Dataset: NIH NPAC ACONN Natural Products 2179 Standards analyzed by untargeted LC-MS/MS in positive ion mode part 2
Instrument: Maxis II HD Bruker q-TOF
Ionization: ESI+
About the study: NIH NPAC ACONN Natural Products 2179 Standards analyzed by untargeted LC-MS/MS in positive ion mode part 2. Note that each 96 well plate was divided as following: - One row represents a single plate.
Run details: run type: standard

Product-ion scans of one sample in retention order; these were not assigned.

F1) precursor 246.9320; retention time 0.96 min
(159.007,100),(187.001,68),(186.928,57),(171.905,56),(143.012,39),(143.984,38),(90.904,20),(125.971,18),(153.895,16),(189.919,12),(168.917,11),(124.999,10),(126.925,10),(140.992,10),(168.992,10),(127.984,5),(75.976,5),(108.957,5),(105.044,5),(141.013,5),(146.960,4),(169.922,4)

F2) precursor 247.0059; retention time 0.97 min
(159.008,100),(143.013,68),(187.001,57),(186.928,53),(168.992,44),(168.918,29),(143.984,27),(171.901,21),(153.894,19),(125.002,18),(189.919,17),(90.904,11),(141.002,10),(123.005,8),(187.933,8),(157.012,5),(188.024,5),(126.923,5),(108.915,4),(125.972,4),(171.969,4),(97.010,3)

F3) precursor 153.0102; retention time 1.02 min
(97.007,100),(140.979,38),(141.017,36),(118.015,24),(78.996,23),(104.993,22),(79.020,19),(101.014,17),(110.018,17),(123.009,17),(104.957,13),(132.013,12),(122.968,12),(139.000,11),(141.988,10),(88.994,9),(142.991,6),(108.987,6),(90.977,6),(115.016,5),(138.951,4),(123.974,4)

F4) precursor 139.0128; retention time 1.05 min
(97.007,100),(78.996,20),(79.021,14),(122.969,11),(120.989,7),(88.989,6),(110.998,6),(123.977,5),(127.020,5),(86.993,5),(104.955,5),(109.015,5),(105.966,4),(101.858,4),(100.997,4),(124.970,4),(123.004,3),(118.020,3),(97.998,3),(127.003,3),(115.014,3),(125.957,3)

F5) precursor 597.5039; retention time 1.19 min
(528.499,100),(519.490,53),(537.504,15),(545.967,12),(451.488,11),(519.994,11),(395.484,11),(499.048,7),(528.734,6),(379.268,6),(95.013,6),(529.002,6),(247.931,5),(422.818,5),(339.665,5),(507.484,5),(451.999,5),(529.500,5),(285.977,4),(452.487,4),(431.953,4),(431.499,4)

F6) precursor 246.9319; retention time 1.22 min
(159.008,100),(186.927,66),(171.905,53),(187.001,52),(143.012,48),(143.983,43),(140.997,30),(125.002,29),(153.894,28),(168.990,23),(108.915,18),(168.920,16),(189.915,13),(157.014,11),(90.903,10),(97.004,8),(107.981,7),(130.978,7),(168.893,6),(171.984,6),(82.903,6),(125.971,6)

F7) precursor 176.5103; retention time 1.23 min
(95.009,100),(104.014,59),(116.005,37),(86.003,35),(125.010,19),(146.008,18),(96.000,15),(86.993,10),(107.002,7),(76.998,7),(105.012,4),(118.000,4),(97.003,3),(137.005,3),(77.987,2),(116.996,2),(87.994,2),(126.009,2),(97.994,1),(102.953,1),(107.990,1),(147.007,1)

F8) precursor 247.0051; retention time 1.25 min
(186.927,100),(159.009,89),(187.002,56),(143.014,55),(143.983,44),(153.895,44),(168.989,43),(171.906,32),(168.916,28),(125.001,26),(108.912,20),(140.998,17),(90.902,15),(173.908,9),(79.021,8),(189.914,7),(204.939,7),(97.008,7),(138.992,6),(126.926,6),(80.015,5),(121.008,5)

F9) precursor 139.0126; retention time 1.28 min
(97.007,100),(78.998,18),(118.016,14),(76.964,12),(122.968,10),(125.956,9),(110.011,8),(99.002,8),(88.993,7),(108.013,6),(108.987,6),(92.981,6),(120.991,6),(104.994,5),(79.018,5),(95.010,5),(86.003,5),(83.970,4),(73.003,4),(112.961,4),(86.994,3),(85.966,3)

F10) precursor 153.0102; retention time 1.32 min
(97.007,100),(78.997,56),(140.980,47),(141.016,29),(110.019,26),(104.995,23),(123.008,20),(79.021,20),(101.014,18),(108.989,13),(118.014,12),(122.970,11),(118.985,10),(90.978,7),(88.989,7),(150.965,6),(123.979,6),(109.014,6),(138.997,5),(106.991,5),(142.995,5),(143.968,5)

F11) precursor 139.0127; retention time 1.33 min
(97.007,100),(78.996,22),(79.022,20),(122.968,16),(104.959,12),(115.022,11),(88.991,10),(101.992,10),(120.990,10),(90.978,9),(102.996,6),(95.012,6),(110.008,5),(98.050,5),(136.984,5),(80.019,5),(97.999,4),(96.002,4),(77.987,4),(108.009,4),(109.013,4),(125.959,4)

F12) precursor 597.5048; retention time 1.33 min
(528.496,100),(519.489,20),(528.999,10),(529.495,10),(172.994,7),(453.939,6),(321.931,6),(175.993,6),(155.932,6),(537.507,6),(563.969,5),(565.968,5),(507.519,5),(519.441,5),(451.498,5),(520.497,4),(268.906,4),(529.190,4),(463.479,4),(250.916,4),(207.996,4),(95.007,3)

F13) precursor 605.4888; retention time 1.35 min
(170.957,100),(545.491,67),(152.947,58),(575.493,36),(155.936,17),(188.968,16),(545.983,16),(137.923,14),(565.966,9),(566.483,8),(527.484,8),(247.929,7),(536.471,7),(546.487,6),(173.946,6),(171.960,5),(431.949,4),(245.940,4),(321.923,4),(246.919,4),(263.958,4),(575.992,4)

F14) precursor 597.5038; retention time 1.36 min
(528.497,100),(519.492,44),(498.499,22),(528.997,21),(154.983,13),(529.499,11),(172.998,11),(321.932,11),(520.221,10),(537.517,9),(185.957,9),(246.915,8),(472.495,8),(136.974,7),(152.943,7),(545.987,7),(147.995,7),(255.973,7),(170.958,7),(250.924,6),(507.500,6),(266.929,6)

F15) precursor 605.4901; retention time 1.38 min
(545.492,100),(170.959,79),(152.947,68),(575.490,31),(173.946,14),(188.967,13),(545.993,13),(155.933,13),(546.485,10),(527.483,10),(566.486,9),(565.962,9),(171.958,9),(175.992,9),(168.964,8),(536.486,8),(537.479,7),(575.990,7),(137.920,7),(545.432,7),(150.951,7),(247.929,7)

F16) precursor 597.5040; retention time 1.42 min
(528.499,100),(519.491,53),(537.510,33),(507.493,24),(529.021,24),(95.010,18),(451.498,18),(136.975,16),(538.020,16),(395.484,14),(154.984,13),(498.489,12),(172.998,12),(546.468,11),(362.929,11),(454.951,10),(320.906,10),(574.612,9),(543.986,8),(490.487,8),(212.014,8),(442.492,8)

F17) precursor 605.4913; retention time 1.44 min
(170.957,100),(152.948,70),(545.490,63),(545.986,28),(155.934,20),(188.968,17),(575.488,14),(247.932,10),(489.471,10),(536.487,8),(173.948,7),(566.476,6),(321.940,5),(150.955,5),(137.923,5),(172.954,5),(526.509,5),(516.269,5),(168.967,4),(566.948,4),(339.943,4),(544.475,4)

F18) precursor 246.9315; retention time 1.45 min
(159.007,100),(171.905,58),(186.928,56),(187.002,52),(143.010,45),(143.983,33),(168.989,30),(168.915,30),(153.894,24),(189.917,23),(125.001,20),(140.996,15),(125.972,12),(90.905,11),(204.925,6),(141.018,5),(200.052,5),(154.069,5),(143.957,5),(160.006,4),(167.950,4),(157.010,4)

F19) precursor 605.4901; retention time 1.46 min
(545.491,100),(170.957,85),(152.947,52),(155.936,24),(188.968,20),(575.486,15),(545.994,13),(536.482,12),(247.940,10),(546.492,10),(566.491,9),(137.922,9),(175.986,7),(172.959,7),(110.019,7),(527.484,7),(299.929,6),(259.936,6),(453.956,6),(168.962,5),(150.952,5),(537.483,5)

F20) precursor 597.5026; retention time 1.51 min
(528.496,100),(528.997,38),(507.498,12),(154.982,10),(442.491,10),(545.487,8),(537.503,8),(95.009,7),(395.483,6),(498.477,6),(531.008,5),(172.996,5),(565.968,5),(566.950,5),(519.488,5),(321.970,5),(386.474,4),(283.812,4),(153.997,4),(136.973,4),(488.509,4),(528.683,3)

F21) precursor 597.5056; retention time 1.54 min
(528.496,100),(136.974,25),(519.492,22),(528.986,17),(529.498,14),(154.987,12),(519.992,11),(321.930,9),(545.483,8),(454.911,8),(433.909,8),(442.486,7),(508.011,7),(186.975,6),(507.488,6),(319.934,5),(159.016,5),(98.030,5),(170.955,5),(458.862,5),(523.074,5),(424.010,5)

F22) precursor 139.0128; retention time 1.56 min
(97.008,100),(78.996,46),(79.022,10),(108.990,10),(123.976,9),(88.992,7),(115.016,6),(99.000,6),(109.014,5),(95.998,5),(89.008,5),(130.006,5),(122.967,5),(92.987,4),(104.998,3),(80.993,3),(110.007,3),(94.974,3),(96.963,3),(108.016,3),(123.015,3),(98.010,2)

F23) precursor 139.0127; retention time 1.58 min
(97.007,100),(78.995,49),(109.013,11),(90.980,11),(92.982,9),(99.007,8),(120.987,7),(122.954,6),(115.020,6),(125.973,4),(124.970,4),(107.942,4),(70.979,4),(95.994,4),(79.025,4),(120.026,3),(98.005,3),(111.021,3),(104.958,3),(118.018,2),(116.999,2),(123.970,2)

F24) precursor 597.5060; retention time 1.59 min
(528.496,100),(528.999,27),(507.504,19),(519.492,16),(154.985,16),(545.965,15),(498.499,15),(529.502,14),(565.974,14),(529.997,10),(538.001,10),(453.961,9),(460.494,9),(451.496,9),(339.037,8),(170.954,8),(95.013,7),(399.062,7),(472.478,7),(171.030,7),(460.977,7),(391.906,6)

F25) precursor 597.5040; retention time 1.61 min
(528.497,100),(339.027,17),(154.986,16),(193.013,16),(519.492,16),(507.497,14),(235.027,13),(537.492,12),(175.016,12),(157.010,11),(236.999,11),(205.027,9),(181.011,8),(529.006,8),(246.990,7),(537.995,7),(187.017,7),(170.009,7),(565.972,6),(498.488,6),(502.078,6),(194.986,6)

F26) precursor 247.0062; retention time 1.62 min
(159.008,100),(186.929,89),(143.011,65),(153.894,46),(171.903,44),(187.002,39),(143.983,38),(168.993,37),(168.918,25),(90.903,23),(189.915,17),(125.001,16),(140.996,11),(125.973,8),(126.923,8),(127.924,4),(153.970,4),(191.917,4),(109.973,4),(79.005,4),(105.032,4),(204.933,4)

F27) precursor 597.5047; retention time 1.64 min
(528.496,100),(519.487,22),(187.018,18),(565.969,16),(357.042,13),(247.935,12),(399.052,12),(177.029,12),(451.485,12),(339.030,12),(309.021,11),(181.010,10),(237.000,10),(291.008,10),(136.976,9),(395.987,8),(102.997,8),(433.942,8),(95.014,8),(175.016,7),(287.038,7),(498.495,7)

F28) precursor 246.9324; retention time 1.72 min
(159.007,100),(171.904,79),(187.003,75),(186.928,56),(168.920,54),(143.012,43),(90.904,39),(143.984,38),(125.001,32),(153.895,29),(168.991,29),(140.996,17),(204.935,10),(157.012,9),(187.925,8),(188.003,8),(189.915,7),(162.992,6),(177.018,6),(108.996,6),(131.004,6),(90.963,5)

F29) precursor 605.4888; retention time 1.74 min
(170.956,100),(545.488,52),(152.947,43),(545.992,28),(575.497,21),(188.967,20),(546.491,18),(155.933,11),(137.923,10),(171.957,10),(575.987,8),(341.939,8),(576.486,7),(247.932,7),(153.948,6),(168.958,6),(154.941,6),(321.931,6),(566.475,6),(565.957,5),(536.482,5),(172.955,5)

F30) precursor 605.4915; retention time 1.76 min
(170.959,100),(545.489,96),(152.947,43),(188.967,27),(575.485,18),(545.987,17),(173.946,16),(155.934,16),(566.492,13),(172.957,9),(137.921,9),(565.961,8),(489.485,8),(153.948,8),(247.933,7),(566.987,7),(171.958,7),(433.946,6),(536.487,6),(528.496,6),(461.995,6),(543.971,6)

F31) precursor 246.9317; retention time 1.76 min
(186.928,100),(171.904,83),(159.007,75),(187.003,66),(143.011,56),(153.893,52),(143.982,38),(168.917,38),(168.989,38),(140.997,31),(125.000,25),(189.915,24),(90.901,19),(87.904,9),(126.926,9),(99.006,8),(109.977,7),(185.006,6),(157.013,6),(90.958,5),(108.916,5),(140.821,5)

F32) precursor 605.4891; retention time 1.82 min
(170.957,100),(545.487,97),(152.947,48),(545.991,28),(566.490,23),(188.969,20),(565.968,18),(155.934,15),(173.943,14),(137.921,12),(575.487,12),(256.964,11),(489.481,10),(150.953,9),(546.485,8),(339.951,8),(254.969,7),(453.942,7),(95.011,7),(175.984,7),(536.484,6),(153.952,6)

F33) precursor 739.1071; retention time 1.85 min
(679.106,100),(479.056,54),(661.101,32),(313.041,31),(271.048,28),(395.014,24),(253.041,23),(413.027,20),(461.048,19),(237.029,18),(225.044,17),(680.112,13),(227.059,13),(379.071,13),(539.054,10),(219.015,9),(331.051,9),(235.027,9),(267.030,8),(397.080,8),(480.055,8),(375.079,8)

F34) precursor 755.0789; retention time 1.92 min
(329.013,100),(677.069,96),(272.988,80),(395.043,59),(301.020,58),(168.962,36),(477.018,35),(311.003,33),(269.007,24),(410.988,24),(241.025,23),(210.997,23),(413.048,22),(294.992,20),(223.006,18),(236.987,17),(679.074,16),(192.959,15),(222.975,13),(555.034,12),(85.026,12),(161.061,11)

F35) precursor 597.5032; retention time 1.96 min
(528.497,100),(519.492,31),(528.998,18),(136.977,11),(451.489,10),(537.497,10),(154.984,10),(454.935,7),(529.486,7),(170.958,7),(304.937,6),(565.952,6),(415.952,5),(405.490,5),(545.490,5),(528.697,5),(367.143,5),(442.130,4),(453.956,4),(341.939,4),(180.064,4),(195.019,4)

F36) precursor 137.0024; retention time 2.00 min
(95.009,100),(86.993,79),(95.999,60),(86.003,33),(104.012,32),(77.985,18),(116.005,18),(76.998,12),(95.057,7),(70.978,5),(94.905,5),(113.013,5),(91.986,4),(80.011,4),(88.990,4),(88.972,4),(92.023,4),(95.900,4),(125.005,3),(81.014,3),(116.984,3),(120.004,3)

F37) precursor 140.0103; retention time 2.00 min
(97.007,100),(99.002,42),(117.015,26),(124.964,19),(122.967,18),(79.002,18),(110.010,15),(80.994,14),(107.983,11),(104.006,11),(125.001,11),(122.019,9),(116.968,9),(125.957,8),(78.960,8),(80.024,8),(88.991,6),(106.999,6),(107.946,5),(92.981,4)

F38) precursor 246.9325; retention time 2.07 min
(186.929,100),(171.905,73),(143.012,64),(159.008,61),(143.983,53),(168.918,53),(187.002,48),(189.913,34),(90.903,23),(153.892,18),(140.995,17),(125.002,17),(168.991,14),(204.937,11),(109.976,10),(108.914,10),(169.064,7),(203.054,7),(98.962,5),(99.008,5),(172.914,4),(113.019,4)

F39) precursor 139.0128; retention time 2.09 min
(97.007,100),(78.997,33),(104.960,12),(79.019,9),(99.007,9),(122.970,8),(115.020,7),(108.989,7),(96.003,7),(97.995,7),(110.995,6),(117.002,6),(78.953,5),(93.076,5),(102.992,5),(107.945,5),(89.970,5),(77.991,4),(96.974,4),(120.990,4),(87.006,4),(88.992,4)

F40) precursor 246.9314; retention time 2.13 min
(186.928,100),(159.006,80),(171.905,63),(187.003,63),(143.012,49),(143.981,48),(153.893,44),(168.920,38),(189.915,37),(90.903,29),(125.002,22),(168.992,19),(140.996,16),(108.912,10),(204.938,8),(109.980,7),(185.006,6),(125.974,5),(118.910,5),(126.921,5),(152.954,4),(105.030,4)

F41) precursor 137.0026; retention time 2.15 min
(95.009,100),(86.993,75),(95.997,58),(86.003,42),(104.015,31),(116.008,24),(77.987,22),(97.001,10),(102.005,9),(105.007,8),(87.997,6),(91.986,5),(108.997,5),(102.953,5),(105.026,4),(118.941,4),(86.972,4),(98.985,4),(100.002,3),(70.980,3),(82.103,3),(72.991,3)

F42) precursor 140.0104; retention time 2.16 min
(97.008,100),(99.003,52),(88.991,25),(119.015,15),(106.944,13),(120.963,13),(80.992,11),(118.997,10),(133.002,9),(80.002,9),(117.978,9),(79.021,8),(95.991,8),(123.977,7),(93.985,6),(124.948,6),(104.965,6),(78.996,6),(90.994,5),(124.990,5),(122.973,4)

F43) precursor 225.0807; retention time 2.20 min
(98.974,100),(159.001,63),(134.994,63),(155.024,62),(116.985,54),(107.084,52),(195.000,47),(137.013,40),(79.023,34),(165.005,33),(177.008,29),(143.978,28),(158.022,27),(170.996,25),(105.042,25),(119.002,23),(126.974,21),(152.987,20),(176.987,19),(79.054,19),(103.008,18),(121.012,17)

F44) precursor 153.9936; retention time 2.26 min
(97.007,100),(78.999,77),(79.021,58),(141.990,45),(94.072,41),(111.020,36),(141.013,35),(124.007,33),(140.978,30),(91.050,26),(134.919,25),(90.981,20),(125.003,19),(123.971,19),(108.987,17),(106.993,17),(123.007,16),(101.012,15),(109.006,14),(72.938,14),(110.990,14),(87.904,12)

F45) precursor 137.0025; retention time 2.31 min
(86.993,100),(104.015,85),(95.009,79),(95.998,78),(77.989,38),(86.003,38),(116.007,26),(91.987,16),(125.010,12),(78.991,11),(87.032,8),(72.940,6),(86.921,6),(87.928,6),(87.997,6),(88.973,6),(85.986,5),(79.021,5),(75.947,5),(117.990,5),(78.012,5),(90.073,5)

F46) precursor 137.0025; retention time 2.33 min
(95.009,100),(95.999,77),(86.993,76),(104.014,48),(77.989,24),(86.004,23),(102.955,10),(116.004,9),(88.032,8),(87.993,8),(96.995,6),(76.994,6),(75.907,6),(97.855,5),(102.000,5),(85.980,4),(116.999,4),(91.987,4),(72.939,4),(76.102,3),(90.864,3),(105.003,3)

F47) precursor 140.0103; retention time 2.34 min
(97.007,100),(99.004,78),(79.000,28),(93.986,20),(81.018,17),(117.020,17),(98.986,13),(88.998,12),(80.985,9),(124.945,8),(98.012,8),(134.962,6),(124.970,5)

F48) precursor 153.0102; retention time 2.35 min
(97.008,100),(78.995,43),(140.979,26),(118.018,17),(104.997,17),(110.016,17),(123.007,14),(109.011,13),(101.011,12),(138.998,8),(90.981,8),(132.013,7),(141.993,6),(115.017,6),(124.986,6),(94.978,6),(150.962,6),(126.999,6),(88.992,5),(141.012,5),(108.990,5),(123.974,4)

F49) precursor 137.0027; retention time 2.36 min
(95.009,100),(86.994,80),(104.014,74),(95.999,71),(86.003,55),(77.987,29),(116.004,26),(122.035,16),(94.041,15),(78.987,11),(87.926,10),(121.061,8),(101.998,7),(107.047,7),(105.049,6),(106.028,5),(113.027,5),(87.996,5),(76.992,5),(99.005,4),(87.033,4),(79.054,4)

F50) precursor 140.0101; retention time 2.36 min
(97.008,100),(99.004,71),(110.010,20),(124.962,18),(80.993,17),(120.990,15),(78.997,13),(104.960,10),(125.976,10),(95.961,8),(79.054,7),(88.993,6),(115.018,6),(92.972,6),(110.063,6),(117.010,5),(115.052,5)

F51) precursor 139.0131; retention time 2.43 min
(97.007,100),(78.997,45),(99.003,11),(122.971,11),(95.009,11),(109.011,10),(110.007,10),(97.051,8),(86.003,8),(89.995,7),(86.992,6),(82.004,6),(124.984,6),(108.973,6),(78.971,6),(106.008,6),(111.000,6),(125.957,5),(77.931,5),(95.994,5),(88.991,5),(104.963,5)

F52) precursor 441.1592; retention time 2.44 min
(79.020,100),(185.096,24),(143.087,14),(152.059,12),(129.069,11),(115.053,10),(199.074,10),(241.083,10),(131.047,9),(149.065,9),(182.110,9),(197.098,9),(98.978,9),(119.084,8),(213.092,8),(211.108,7),(259.097,7),(144.099,7),(423.263,6),(244.209,6),(165.080,6),(215.112,6)

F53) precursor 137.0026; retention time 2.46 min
(86.993,100),(95.010,89),(95.999,79),(104.014,59),(86.004,26),(77.986,21),(116.004,13),(116.995,10),(87.999,8),(108.017,7),(80.012,6),(105.003,6),(87.928,5),(95.036,5),(97.004,5),(125.011,5),(118.008,5),(118.946,4),(74.004,3),(83.017,3),(103.991,3),(100.001,3)

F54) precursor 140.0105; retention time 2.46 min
(97.007,100),(99.002,82),(78.997,48),(80.991,25),(124.966,18),(125.973,18),(119.017,16),(117.011,16),(99.998,12),(90.982,11),(123.975,11),(94.073,10),(88.001,10),(115.016,10),(135.974,9),(122.018,9),(115.056,8),(126.982,8),(106.959,6)

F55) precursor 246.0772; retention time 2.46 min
(159.006,100),(213.043,75),(246.077,53),(187.001,50),(185.047,43),(186.929,40),(143.012,38),(143.984,34),(171.905,31),(153.892,26),(128.054,23),(168.917,23),(156.044,21),(168.990,21),(202.051,21),(125.003,16),(108.913,16),(214.048,16),(231.052,15),(129.054,14),(204.933,14),(166.998,12)

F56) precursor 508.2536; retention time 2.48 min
(508.257,100),(462.252,62),(88.038,31),(463.254,17),(376.214,16),(137.062,10),(144.103,9),(344.185,9),(98.097,8),(155.087,8),(145.104,8),(119.088,7),(154.081,7),(229.016,6),(229.113,6),(129.067,6),(131.085,6),(390.182,5),(116.106,5),(198.097,5),(119.053,5),(173.100,5)

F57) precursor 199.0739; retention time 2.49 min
(134.978,100),(147.034,84),(95.007,61),(170.996,55),(177.042,50),(79.017,47),(152.987,46),(159.033,39),(165.045,37),(128.033,32),(141.020,28),(104.014,28),(160.064,26),(189.043,24),(134.035,23),(119.957,21),(89.025,17),(115.060,16),(125.950,14),(107.085,14),(107.039,14),(80.024,14)

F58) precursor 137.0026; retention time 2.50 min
(95.009,100),(95.998,57),(86.993,33),(86.002,27),(104.015,27),(77.986,12),(97.005,12),(116.007,10),(105.007,6),(125.010,6),(77.000,6),(118.000,5),(87.998,4),(74.013,3),(79.019,3),(95.037,3),(86.114,3),(120.963,3),(87.923,3),(74.940,2),(116.993,2),(107.087,2)

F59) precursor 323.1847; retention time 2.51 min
(323.185,100),(263.039,21),(171.908,19),(186.929,18),(184.966,18),(140.994,14),(244.974,9),(155.094,9),(159.003,9),(113.083,9),(236.976,9),(184.932,8),(248.014,8),(103.052,7),(170.064,6),(134.981,6),(84.946,5),(145.065,5),(161.101,5),(124.034,5),(152.897,5),(196.054,5)

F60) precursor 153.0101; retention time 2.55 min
(97.007,100),(78.997,26),(118.016,21),(140.981,19),(123.011,18),(141.017,14),(101.011,12),(108.991,9),(141.989,9),(104.996,8),(90.957,8),(150.961,7),(79.021,7),(88.987,7),(90.979,6),(104.959,6),(143.966,6),(139.003,5),(72.939,4),(115.016,4),(74.932,3),(75.062,3)

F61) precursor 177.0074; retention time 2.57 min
(95.009,100),(104.014,56),(86.004,35),(96.006,33),(86.995,21),(116.006,19),(105.012,17),(125.012,16),(97.004,15),(118.000,13),(117.004,11),(147.005,9),(87.995,9),(126.010,7),(146.008,7),(77.988,6),(76.997,6),(91.054,5),(109.988,5),(174.985,4),(106.013,4),(107.000,4)

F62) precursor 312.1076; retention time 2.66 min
(79.021,100),(307.158,21),(146.010,20),(233.968,20),(253.073,17),(210.968,17),(308.170,17),(305.140,16),(295.165,16),(191.082,15),(223.060,15),(133.061,14),(201.123,14),(301.146,13),(252.109,13),(175.064,13),(289.106,13),(201.082,12),(185.031,12),(130.069,12),(309.131,12),(215.026,12)

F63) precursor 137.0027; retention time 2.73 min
(95.009,100),(86.993,95),(95.999,79),(104.014,58),(86.003,36),(77.988,27),(87.996,12),(97.001,11),(85.987,7),(125.011,5),(126.994,4),(103.108,4),(78.983,3),(108.979,3),(107.992,3),(127.999,3),(107.002,2),(73.940,2),(72.940,2),(71.006,2),(96.125,2),(122.059,2)
